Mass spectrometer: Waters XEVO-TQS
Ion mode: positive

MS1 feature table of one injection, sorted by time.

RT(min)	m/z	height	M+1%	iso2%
5.28	784.760	9.0e6	-	-
5.28	784.696	8.9e6	-	-
5.28	766.131	8.7e6	-	-
5.28	765.747	8.6e6	-	-
5.28	807.999	8.5e6	-	-
5.28	809.983	8.2e6	-	-
5.28	812.224	7.9e6	-	-
5.28	627.401	7.9e6	-	-
5.28	785.208	7.7e6	-	-
5.28	280.450	7.5e6	-	-
5.28	808.831	7.4e6	-	-
5.28	627.145	7.0e6	-	-
5.28	812.544	7.0e6	-	-
5.28	627.337	6.7e6	-	-
5.32	760.241	4.2e7	-	-
5.32	786.425	3.0e7	-	-
5.32	786.361	3.0e7	-	-
5.32	786.489	2.9e7	-	-
5.32	786.104	2.8e7	-	-
5.32	786.233	2.7e7	-	-
5.32	786.617	2.6e7	-	-
5.32	786.553	2.4e7	-	-
5.32	786.040	2.4e7	-	-
5.32	786.745	2.4e7	-	-
5.32	764.146	2.3e7	-	-
5.32	764.402	2.3e7	-	-
5.32	786.681	2.2e7	-	-
5.32	764.338	2.2e7	-	-
5.32	782.263	2.2e7	-	-
5.32	787.257	2.1e7	-	-
5.32	764.530	2.1e7	-	-
5.32	761.073	2.1e7	-	-
5.32	764.594	2.1e7	-	-
5.32	764.210	2.1e7	-	-
5.32	787.321	2.0e7	-	-
5.32	761.137	2.0e7	-	-
5.32	786.873	1.9e7	-	-
5.32	787.385	1.9e7	-	-
5.32	764.082	1.8e7	-	-
5.32	764.978	1.8e7	-	-
5.32	785.977	1.8e7	-	-
5.32	764.722	1.7e7	-	-
5.32	761.585	1.6e7	-	-
5.32	786.937	1.6e7	-	-
5.32	785.912	1.5e7	-	-
5.32	787.705	1.5e7	-	-
5.32	784.120	1.5e7	-	-
5.32	768.500	1.5e7	-	-
5.32	761.714	1.4e7	-	-
5.32	768.307	1.4e7	-	-
5.32	787.769	1.4e7	-	-
5.32	765.235	1.4e7	-	-
5.32	765.170	1.4e7	-	-
5.32	769.140	1.3e7	-	-
5.32	769.204	1.3e7	-	-
5.32	783.416	1.3e7	-	-
5.32	766.067	1.2e7	-	-
5.32	765.106	1.2e7	-	-
5.32	785.336	1.2e7	-	-
5.32	768.756	1.2e7	-	-
5.32	767.987	1.1e7	-	-
5.32	784.056	1.1e7	-	-
5.32	765.491	1.1e7	-	-
5.32	769.332	1.0e7	-	-
5.32	787.897	1.0e7	-	-
5.32	769.460	9.9e6	-	-
5.32	810.175	9.9e6	-	-
5.32	788.473	9.8e6	-	-
5.32	765.683	9.0e6	-	-
5.32	836.487	8.9e6	-	-
5.32	765.875	8.9e6	-	-
5.32	769.396	8.9e6	-	-
5.32	788.345	8.7e6	-	-
5.32	766.451	8.5e6	-	-
5.32	766.195	8.5e6	-	-
5.32	766.643	8.4e6	-	-
5.32	788.089	8.0e6	-	-
5.32	769.588	7.8e6	-	-
5.32	766.579	7.0e6	-	-
5.32	785.400	6.3e6	-	-
5.35	786.297	2.8e7	-	-
5.35	786.169	2.5e7	-	-
5.35	786.809	2.0e7	-	-
5.35	787.193	1.9e7	-	-
5.35	787.001	1.8e7	-	-
5.35	787.065	1.8e7	-	-
5.35	768.563	1.5e7	-	-
5.35	787.449	1.5e7	-	-
5.35	768.243	1.4e7	-	-
5.35	787.577	1.4e7	-	-
5.35	768.435	1.3e7	-	-
5.35	768.820	1.3e7	-	-
5.35	768.884	1.1e7	-	-
5.35	787.833	1.1e7	-	-
5.35	769.268	1.1e7	-	-
5.35	810.816	9.7e6	-	-
5.35	788.537	9.2e6	-	-
5.35	790.202	9.2e6	-	-
5.35	769.076	9.1e6	-	-
5.35	836.423	8.6e6	-	-
